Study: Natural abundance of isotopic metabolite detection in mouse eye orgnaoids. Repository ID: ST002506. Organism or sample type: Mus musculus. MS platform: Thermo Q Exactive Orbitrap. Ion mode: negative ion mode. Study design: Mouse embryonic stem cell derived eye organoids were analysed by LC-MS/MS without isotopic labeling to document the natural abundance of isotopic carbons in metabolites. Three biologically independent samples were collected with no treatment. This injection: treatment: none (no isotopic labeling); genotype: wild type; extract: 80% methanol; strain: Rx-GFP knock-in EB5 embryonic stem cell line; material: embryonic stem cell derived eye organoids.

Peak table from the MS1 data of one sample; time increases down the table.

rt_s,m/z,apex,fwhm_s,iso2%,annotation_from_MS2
581,99.010,1.1e6,16,-,
582,89.025,2.3e8,16,-,
582,117.019,6.3e7,20,1,C4H5O4-
582,73.030,6.8e6,15,-,
584,88.041,2.0e7,15,-,
584,108.013,6.9e6,29,4,
584,74.025,3.1e6,7,-,
584,91.051,1.9e6,15,-,
589,92.035,2.5e7,8,-,
589,105.038,7.4e6,65,-,
589,90.028,7.2e6,7,-,
589,188.056,9.5e5,13,-,
590,60.017,1.8e6,15,-,
594,174.041,2.7e7,5,-,
594,88.041,2.1e7,13,-,
595,74.025,1.5e7,11,-,
597,200.054,1.3e6,26,-,
599,174.041,6.2e7,11,1,
599,147.030,5.3e6,13,-,C5H7O5-
599,130.051,3.2e6,15,-,
599,259.091,2.1e6,21,-,
599,195.051,1.6e6,16,-,
600,89.025,2.2e8,20,-,
600,92.035,2.6e7,10,-,
600,74.025,2.1e7,8,-,
600,118.054,2.6e6,11,42,
600,129.019,1.1e6,29,-,
600,118.056,1.0e6,16,-,
600,114.020,8.3e5,15,-,
602,118.046,1.2e6,25,-,
602,89.002,9.5e5,33,-,
604,118.051,1.8e8,25,1,
604,119.054,8.3e6,25,1,
605,275.065,1.2e6,20,8,
607,91.051,1.9e6,29,-,
607,89.048,9.1e5,13,-,
609,74.025,2.4e7,7,-,
613,173.009,1.1e6,16,-,
613,216.028,9.9e5,21,10,
617,74.025,2.3e7,18,-,
617,134.018,1.4e6,5,-,
617,89.002,9.1e5,10,-,
618,306.076,7.7e6,29,4,
620,60.017,2.1e6,38,-,
620,172.002,8.0e5,28,-,
623,89.025,2.5e8,13,-,
623,92.035,3.0e7,6,-,
623,115.004,9.2e6,13,-,
623,71.014,1.4e6,11,-,
625,133.014,1.1e8,13,1,
625,87.009,1.2e6,41,-,
625,344.033,1.1e6,26,-,
626,146.046,1.3e8,15,1,
626,128.035,1.3e7,15,-,
626,102.057,2.8e6,18,-,
626,331.055,2.7e6,11,8,
626,369.011,1.6e6,11,14,
628,89.025,2.0e8,20,-,
628,92.035,2.4e7,20,-,
628,164.039,1.1e7,21,4,C5H10NO3S-
628,184.002,2.6e6,15,7,
628,244.023,1.3e6,16,7,
630,104.036,2.4e7,6,-,
630,91.051,1.5e6,11,-,
631,145.062,2.3e7,16,1,C5H9N2O3-
631,88.041,7.5e6,8,-,
631,127.051,3.6e6,20,-,
631,281.979,2.3e6,16,14,
633,92.035,2.0e7,5,-,
635,288.060,1.0e6,11,5,
636,74.025,5.9e6,13,-,
636,243.039,1.8e6,15,7,
639,156.991,4.8e7,18,7,
639,88.041,7.6e6,8,2,
639,202.012,6.1e6,13,7,
639,187.001,2.6e6,18,6,
639,247.034,1.9e6,15,-,
639,352.945,1.6e6,13,20,
639,254.968,1.6e6,13,13,
639,316.117,1.4e6,26,-,
639,267.963,8.0e5,10,-,
641,132.030,1.0e7,13,1,C4H7NO4 [M-H]-
641,263.097,6.4e6,16,4,
641,219.562,8.8e5,12,-,
643,131.046,1.7e6,13,-,
644,90.028,4.8e6,10,-,
644,336.971,2.0e6,10,12,
644,231.060,9.5e5,10,-,
644,434.948,7.9e5,8,-,
644,227.065,7.9e5,15,-,
646,186.038,8.1e6,16,1,
646,238.994,2.7e6,24,-,
646,60.017,2.0e6,11,-,
648,418.974,1.4e6,18,15,
648,89.028,1.1e6,21,-,
649,92.035,1.9e7,16,-,
651,320.997,5.4e6,29,7,
651,500.977,9.6e5,23,12,
651,268.041,9.3e5,13,-,
651,350.045,8.0e5,13,-,
